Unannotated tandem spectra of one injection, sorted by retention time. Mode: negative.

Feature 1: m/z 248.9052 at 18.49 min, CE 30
| m/z | rel. int. |
|---|---|
| 154.9730 | 999 |
| 112.9845 | 713 |

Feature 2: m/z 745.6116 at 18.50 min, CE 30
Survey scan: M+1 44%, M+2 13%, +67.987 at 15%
| m/z | rel. int. |
|---|---|
| 699.6151 | 369 |
| 639.2682 | 439 |
| 596.2891 | 401 |
| 316.0312 | 359 |
| 224.8553 | 635 |
| 224.8434 | 999 |
| 210.7645 | 360 |
| 178.0033 | 363 |
| 136.0344 | 393 |
| 121.0205 | 396 |
| 85.9120 | 435 |
| 82.0127 | 349 |
| 74.9660 | 388 |
| 69.9607 | 369 |

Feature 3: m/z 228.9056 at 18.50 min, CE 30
| m/z | rel. int. |
|---|---|
| 228.9056 | 36 |
| 196.9155 | 51 |
| 112.9845 | 999 |
| 68.9945 | 266 |

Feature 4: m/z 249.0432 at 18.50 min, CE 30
| m/z | rel. int. |
|---|---|
| 154.9729 | 999 |
| 112.9845 | 928 |

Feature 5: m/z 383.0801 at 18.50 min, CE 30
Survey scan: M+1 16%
| m/z | rel. int. |
|---|---|
| 222.2277 | 44 |
| 222.2143 | 147 |
| 143.9058 | 30 |
| 117.0600 | 30 |
| 116.9279 | 45 |
| 112.9845 | 999 |
| 102.1174 | 39 |
| 78.9451 | 27 |
| 68.9945 | 106 |

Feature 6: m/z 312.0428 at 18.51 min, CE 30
| m/z | rel. int. |
|---|---|
| 221.2054 | 96 |
| 112.9845 | 999 |
| 68.9945 | 137 |

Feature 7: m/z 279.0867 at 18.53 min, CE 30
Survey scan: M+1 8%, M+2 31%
| m/z | rel. int. |
|---|---|
| 243.1103 | 778 |
| 241.2292 | 82 |
| 239.2578 | 87 |
| 215.1148 | 999 |
| 162.9816 | 92 |
| 128.0092 | 632 |
| 118.9915 | 144 |
| 113.0347 | 150 |
| 112.9844 | 98 |
| 72.9170 | 82 |
| 61.9870 | 111 |

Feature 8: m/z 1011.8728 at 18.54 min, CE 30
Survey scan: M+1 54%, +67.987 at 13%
| m/z | rel. int. |
|---|---|
| 840.1421 | 181 |
| 771.5275 | 134 |
| 713.8733 | 137 |
| 596.7845 | 157 |
| 393.3582 | 139 |
| 311.1430 | 141 |
| 283.2648 | 218 |
| 278.1661 | 125 |
| 220.8624 | 999 |
| 203.9030 | 122 |
| 84.9220 | 140 |

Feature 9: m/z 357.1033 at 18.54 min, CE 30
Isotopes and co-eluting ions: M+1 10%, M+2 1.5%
| m/z | rel. int. |
|---|---|
| 112.9845 | 999 |
| 68.9945 | 239 |

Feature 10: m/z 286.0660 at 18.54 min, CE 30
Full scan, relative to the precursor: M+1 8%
| m/z | rel. int. |
|---|---|
| 217.9793 | 52 |
| 183.9125 | 51 |
| 112.9845 | 999 |
| 106.9851 | 46 |
| 68.9945 | 236 |

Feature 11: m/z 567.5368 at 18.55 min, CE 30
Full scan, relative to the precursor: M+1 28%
| m/z | rel. int. |
|---|---|
| 567.5368 | 999 |
| 465.0345 | 133 |
| 220.9100 | 918 |
| 220.8972 | 152 |
| 173.9392 | 146 |
| 95.0586 | 139 |
| 91.0210 | 375 |
| 75.0077 | 393 |
| 72.9920 | 258 |
| 58.9346 | 120 |
| 56.0398 | 122 |

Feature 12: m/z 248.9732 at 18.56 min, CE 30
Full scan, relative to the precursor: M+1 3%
| m/z | rel. int. |
|---|---|
| 248.9733 | 999 |
| 154.9728 | 9 |
| 112.9844 | 9 |

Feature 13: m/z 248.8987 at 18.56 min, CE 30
| m/z | rel. int. |
|---|---|
| 248.9012 | 609 |
| 154.9729 | 999 |
| 112.9845 | 951 |

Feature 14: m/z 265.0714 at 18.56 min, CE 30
| m/z | rel. int. |
|---|---|
| 229.0938 | 247 |
| 223.9828 | 463 |
| 186.9011 | 151 |
| 129.0121 | 177 |
| 128.0092 | 189 |
| 112.9845 | 999 |
| 61.9870 | 149 |

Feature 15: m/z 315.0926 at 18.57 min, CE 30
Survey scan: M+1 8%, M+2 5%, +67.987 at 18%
| m/z | rel. int. |
|---|---|
| 201.0986 | 25 |
| 112.9845 | 999 |
| 68.9945 | 228 |

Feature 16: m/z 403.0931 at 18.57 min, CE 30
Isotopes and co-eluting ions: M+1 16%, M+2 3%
| m/z | rel. int. |
|---|---|
| 242.7241 | 29 |
| 221.1520 | 32 |
| 221.1389 | 165 |
| 158.9747 | 792 |
| 115.9196 | 999 |
| 112.9845 | 100 |
| 109.8759 | 23 |
| 108.1009 | 30 |
| 105.0474 | 24 |
| 100.9325 | 694 |
| 99.0679 | 25 |
| 74.9096 | 23 |
| 66.0260 | 25 |
| 57.0495 | 24 |

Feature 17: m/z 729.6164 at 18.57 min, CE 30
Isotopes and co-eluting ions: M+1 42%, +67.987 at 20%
| m/z | rel. int. |
|---|---|
| 622.0306 | 972 |
| 483.4520 | 968 |
| 213.7881 | 999 |
| 124.9570 | 952 |
| 102.1157 | 946 |
| 53.0565 | 845 |

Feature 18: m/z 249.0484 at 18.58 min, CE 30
| m/z | rel. int. |
|---|---|
| 249.0470 | 465 |
| 154.9729 | 999 |
| 112.9845 | 875 |

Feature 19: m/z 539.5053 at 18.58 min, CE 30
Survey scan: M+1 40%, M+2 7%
| m/z | rel. int. |
|---|---|
| 539.5046 | 999 |
| 518.3353 | 97 |
| 332.7240 | 77 |
| 196.8692 | 92 |
| 112.9846 | 141 |
| 93.0174 | 76 |
| 91.0210 | 320 |
| 75.0076 | 319 |
| 72.9920 | 330 |
| 65.8899 | 82 |

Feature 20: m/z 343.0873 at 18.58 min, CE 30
| m/z | rel. int. |
|---|---|
| 136.8385 | 20 |
| 125.9365 | 22 |
| 112.9845 | 999 |
| 68.9945 | 259 |
| 67.9139 | 21 |
| 59.0490 | 22 |

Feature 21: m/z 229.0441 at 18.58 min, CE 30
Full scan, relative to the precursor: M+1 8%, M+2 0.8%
| m/z | rel. int. |
|---|---|
| 196.9155 | 73 |
| 115.0503 | 37 |
| 113.0346 | 31 |
| 112.9846 | 999 |
| 87.0552 | 27 |
| 68.9945 | 281 |

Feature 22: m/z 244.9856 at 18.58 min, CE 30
| m/z | rel. int. |
|---|---|
| 180.9888 | 999 |
| 118.9231 | 105 |
| 112.9845 | 24 |

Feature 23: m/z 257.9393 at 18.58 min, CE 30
| m/z | rel. int. |
|---|---|
| 257.9392 | 999 |
| 215.1141 | 13 |
| 159.0573 | 8 |
| 145.9408 | 14 |
| 142.1430 | 9 |
| 128.0092 | 42 |
| 113.0345 | 9 |
| 112.9845 | 38 |
| 79.9404 | 9 |
| 60.9700 | 9 |
| 52.0306 | 8 |

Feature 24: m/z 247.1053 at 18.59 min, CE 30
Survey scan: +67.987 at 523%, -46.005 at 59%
| m/z | rel. int. |
|---|---|
| 223.9612 | 591 |
| 201.0991 | 453 |
| 178.9489 | 49 |
| 150.9532 | 43 |
| 114.1303 | 53 |
| 113.0346 | 999 |
| 112.9845 | 109 |
| 103.0389 | 68 |
| 87.0552 | 192 |
| 59.0489 | 157 |
| 57.0333 | 55 |

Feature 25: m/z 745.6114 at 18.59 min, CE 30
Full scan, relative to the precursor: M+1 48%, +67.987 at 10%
| m/z | rel. int. |
|---|---|
| 644.0454 | 674 |
| 326.6799 | 595 |
| 252.9631 | 704 |
| 224.8517 | 866 |
| 224.8419 | 999 |
| 215.1618 | 676 |
| 198.1178 | 572 |
| 170.8913 | 628 |
| 138.1145 | 688 |
| 126.0009 | 651 |

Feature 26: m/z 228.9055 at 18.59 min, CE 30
| m/z | rel. int. |
|---|---|
| 228.9056 | 57 |
| 196.9155 | 65 |
| 115.0502 | 31 |
| 113.0345 | 28 |
| 112.9845 | 999 |
| 87.0552 | 23 |
| 68.9945 | 258 |

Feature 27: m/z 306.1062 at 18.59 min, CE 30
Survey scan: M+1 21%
| m/z | rel. int. |
|---|---|
| 119.0381 | 20 |
| 102.1126 | 26 |
| 61.9871 | 999 |

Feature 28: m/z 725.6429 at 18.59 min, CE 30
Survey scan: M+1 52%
| m/z | rel. int. |
|---|---|
| 441.5236 | 999 |
| 163.8247 | 843 |
| 69.0649 | 890 |
| 55.9628 | 869 |

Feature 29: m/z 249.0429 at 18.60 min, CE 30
| m/z | rel. int. |
|---|---|
| 154.9730 | 999 |
| 112.9844 | 947 |

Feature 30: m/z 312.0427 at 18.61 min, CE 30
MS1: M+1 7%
| m/z | rel. int. |
|---|---|
| 223.0716 | 51 |
| 112.9845 | 999 |
| 68.9945 | 152 |

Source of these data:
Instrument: Thermo Q Exactive HF-X Orbitrap
Study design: Lipidomics of plasma lipoprotein fractions separated by size exclusion chromatography from transgenic mice carrying human PNPLA3 I148M or wild-type PNPLA3. The aim is to compare triglyceride abundance across VLDL fractions to assess VLDL secretion differences.
Sample: run type: pooled QC; method: reversed phase C30, polarity switching; chromatography: Reversed phase; Thermo Accucore C30 (150 x 2.1 mm, 2.6 µm); material: Blood (plasma); sec fraction: QC Pool
Project: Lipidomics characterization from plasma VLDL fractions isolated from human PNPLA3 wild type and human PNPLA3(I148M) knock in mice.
